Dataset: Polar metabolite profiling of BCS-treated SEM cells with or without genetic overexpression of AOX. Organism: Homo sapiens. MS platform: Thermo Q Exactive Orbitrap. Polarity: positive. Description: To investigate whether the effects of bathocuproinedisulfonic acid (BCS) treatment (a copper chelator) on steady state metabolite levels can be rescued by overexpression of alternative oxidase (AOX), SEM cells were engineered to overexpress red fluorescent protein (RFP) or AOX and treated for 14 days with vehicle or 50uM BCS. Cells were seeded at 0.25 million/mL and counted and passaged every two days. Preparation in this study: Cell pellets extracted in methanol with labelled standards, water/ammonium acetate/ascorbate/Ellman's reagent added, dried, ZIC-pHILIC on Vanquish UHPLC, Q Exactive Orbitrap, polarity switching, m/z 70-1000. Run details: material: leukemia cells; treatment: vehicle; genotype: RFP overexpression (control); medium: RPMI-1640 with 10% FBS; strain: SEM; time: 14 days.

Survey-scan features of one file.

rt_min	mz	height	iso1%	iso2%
17.96	80.085	1.6e5	-	-
17.96	442.899	1.6e5	-	-
17.96	185.114	1.4e5	-	-
17.96	234.823	1.3e5	-	-
17.96	70.315	1.1e5	-	-
17.96	301.139	1.0e5	-	-
17.96	253.931	1.0e5	-	-
17.98	526.830	5.7e5	-	-
17.98	571.847	5.0e5	-	-
17.98	709.777	4.8e5	-	-
17.98	762.757	4.4e5	48	-
17.98	413.264	3.9e5	-	-
17.98	302.904	3.2e5	-	-
17.98	823.290	3.0e5	97	-
17.98	638.792	2.8e5	-	-
17.98	73.196	2.8e5	-	-
17.98	834.280	2.7e5	76	-
17.98	168.953	2.5e5	-	-
17.98	960.251	2.3e5	-	-
17.98	647.779	2.0e5	-	-
17.98	408.868	1.9e5	-	-
17.98	235.011	1.9e5	-	-
17.98	441.295	1.9e5	-	-
17.98	266.943	1.9e5	-	-
17.98	909.243	1.7e5	-	-
17.98	657.299	1.7e5	-	-
17.98	635.317	1.6e5	-	-
17.98	372.906	1.5e5	-	-
17.98	296.907	1.4e5	-	-
17.98	857.730	1.4e5	-	-
17.98	77.640	1.2e5	-	-
17.98	550.870	1.2e5	-	-
17.98	72.757	1.1e5	-	-
18.01	970.738	5.9e5	21	-
18.01	497.854	3.2e5	-	-
18.01	994.697	3.2e5	-	-
18.01	750.294	3.0e5	58	-
18.01	532.832	2.8e5	-	-
18.01	781.296	2.6e5	-	-
18.01	700.790	2.4e5	-	-
18.01	70.754	2.4e5	-	-
18.01	215.125	2.4e5	-	-
18.01	659.272	2.3e5	-	-
18.01	992.722	2.3e5	-	-
18.01	688.296	2.2e5	-	-
18.01	708.306	2.1e5	-	-
18.01	865.277	2.1e5	103	-
18.01	812.297	2.0e5	-	-
18.01	803.279	2.0e5	-	-
18.01	500.328	1.9e5	-	-
18.01	286.927	1.7e5	-	-
18.01	75.200	1.7e5	-	-
18.01	553.313	1.6e5	-	-
18.01	425.286	1.5e5	-	-
18.01	104.008	1.5e5	-	-
18.01	82.089	1.3e5	-	-
18.01	89.416	1.2e5	-	-
18.01	91.859	9.3e4	-	-
18.03	959.749	5.8e5	-	-
18.03	234.930	5.7e5	-	-
18.03	784.730	5.7e5	-	-
18.03	976.660	5.3e5	-	-
18.03	793.758	4.8e5	-	-
18.03	398.883	4.1e5	-	-
18.03	835.752	4.1e5	-	-
18.03	477.845	3.7e5	-	-
18.03	929.254	3.4e5	67	-
18.03	877.740	3.3e5	-	-
18.03	846.737	3.3e5	-	-
18.03	919.734	3.2e5	-	-
18.03	783.770	3.0e5	48	-
18.03	332.914	2.8e5	-	-
18.03	666.318	2.7e5	55	-
18.03	677.304	2.4e5	-	-
18.03	171.099	2.4e5	-	-
18.03	655.326	2.3e5	-	-
18.03	102.974	2.1e5	-	-
18.03	770.305	2.0e5	84	-
18.03	413.858	1.9e5	-	-
18.03	72.758	1.9e5	-	-
18.03	761.286	1.9e5	-	-
18.03	626.286	1.9e5	83	-
18.03	77.642	1.9e5	-	-
18.03	604.319	1.9e5	-	-
18.03	921.706	1.9e5	-	-
18.03	169.980	1.8e5	-	-
18.03	814.771	1.8e5	-	-
18.03	722.773	1.6e5	-	-
18.03	342.895	1.5e5	-	-
18.03	80.085	1.5e5	-	-
18.03	582.337	1.5e5	-	-
18.03	77.642	1.2e5	-	-
18.03	84.970	1.2e5	-	-
18.03	86.974	1.1e5	-	-
18.03	438.831	1.1e5	-	-
18.06	550.838	5.9e5	-	-
18.06	88.075	5.8e5	-	-
18.06	539.846	5.7e5	-	-
18.06	274.935	5.5e5	-	-
18.06	274.898	5.4e5	-	-
18.06	572.801	5.3e5	-	-
18.06	674.830	4.4e5	-	-
18.06	979.760	4.3e5	-	-
18.06	815.741	4.1e5	-	-
18.06	84.963	3.9e5	-	-
18.06	937.772	3.8e5	-	-
18.06	888.734	3.6e5	77	-
18.06	528.854	3.5e5	-	-
18.06	941.710	2.9e5	-	-
18.06	907.270	2.7e5	-	-
18.06	887.260	2.6e5	-	-
18.06	697.315	2.4e5	63	-
18.06	317.914	2.0e5	-	-
18.06	572.848	2.0e5	-	-
18.06	741.280	1.9e5	-	-
18.06	510.849	1.8e5	-	-
18.06	844.714	1.8e5	-	-
18.06	275.030	1.4e5	-	-
18.06	75.199	1.1e5	-	-
18.06	82.026	9.7e4	-	-
18.06	79.021	8.0e4	-	-
18.08	824.761	5.7e5	-	-
18.08	655.828	4.4e5	-	-
18.08	961.721	4.1e5	-	-
18.08	689.767	3.7e5	-	-
18.08	778.821	3.2e5	-	-
18.08	422.883	3.2e5	-	-
18.08	773.748	2.8e5	-	-
18.08	837.715	2.8e5	-	-
18.08	128.968	2.8e5	-	-
18.08	660.775	2.7e5	-	-
18.08	876.268	2.7e5	-	-
18.08	719.298	2.5e5	-	-
18.08	438.878	2.2e5	-	-
18.08	732.250	2.1e5	-	-
18.08	644.334	1.8e5	-	-
18.08	854.284	1.7e5	-	-
18.08	801.808	1.7e5	-	-
18.08	464.854	1.6e5	-	-
18.08	159.185	1.5e5	-	-
18.08	274.788	1.5e5	-	-
18.08	520.338	1.4e5	-	-
18.08	772.278	1.3e5	-	-
18.08	212.032	1.2e5	-	-
18.08	236.933	1.1e5	-	-
18.08	85.219	1.1e5	-	-
18.10	358.917	5.3e5	-	-
18.10	637.792	5.0e5	-	-
18.10	751.765	4.8e5	-	-
18.10	981.733	4.6e5	-	-
18.10	908.741	4.4e5	-	-
18.10	817.714	3.8e5	-	-
18.10	765.732	3.6e5	45	-
18.10	918.263	3.1e5	-	-
18.10	435.853	2.9e5	-	-
18.10	606.292	2.7e5	-	-
18.10	899.723	2.4e5	-	-
18.10	730.289	2.3e5	-	-
18.10	380.847	2.3e5	-	-
18.10	142.966	1.6e5	-	-
18.10	70.753	1.4e5	-	-
18.10	209.972	1.4e5	-	-
18.10	484.894	1.2e5	-	-
18.10	150.026	1.2e5	-	-
18.10	194.117	1.2e5	-	-
18.10	355.897	9.5e4	-	-
18.13	316.919	3.6e5	-	-
18.13	721.772	3.0e5	-	-
18.13	128.962	2.8e5	-	-
18.13	842.792	2.7e5	-	-
18.13	250.948	2.5e5	-	-
18.13	761.787	2.2e5	-	-
18.13	149.117	1.9e5	-	-
18.13	615.307	1.6e5	-	-
18.13	235.014	1.6e5	-	-
18.13	562.327	1.5e5	-	-
18.13	668.290	1.5e5	-	-
18.13	542.321	1.4e5	-	-
18.13	251.000	1.3e5	-	-
18.13	128.973	1.2e5	-	-
18.13	178.122	7.3e4	-	-
18.15	531.831	4.4e5	-	-
18.15	426.866	4.0e5	-	-
18.15	930.724	2.6e5	-	-
18.15	234.901	2.6e5	-	-
18.15	234.076	2.5e5	-	-
18.15	593.328	2.0e5	-	-
18.15	462.876	1.8e5	-	-
18.15	312.906	1.4e5	-	-
18.15	358.879	1.3e5	-	-
18.15	89.107	1.1e5	-	-
18.18	84.963	3.2e5	-	-
18.18	856.258	2.1e5	-	-
18.18	115.123	1.5e5	-	-
18.18	261.130	1.4e5	-	-
18.18	301.140	1.1e5	-	-
18.18	106.971	9.1e4	-	-
18.18	179.065	8.9e4	-	-
18.20	199.169	1.5e5	-	-
18.20	90.091	1.3e5	-	-
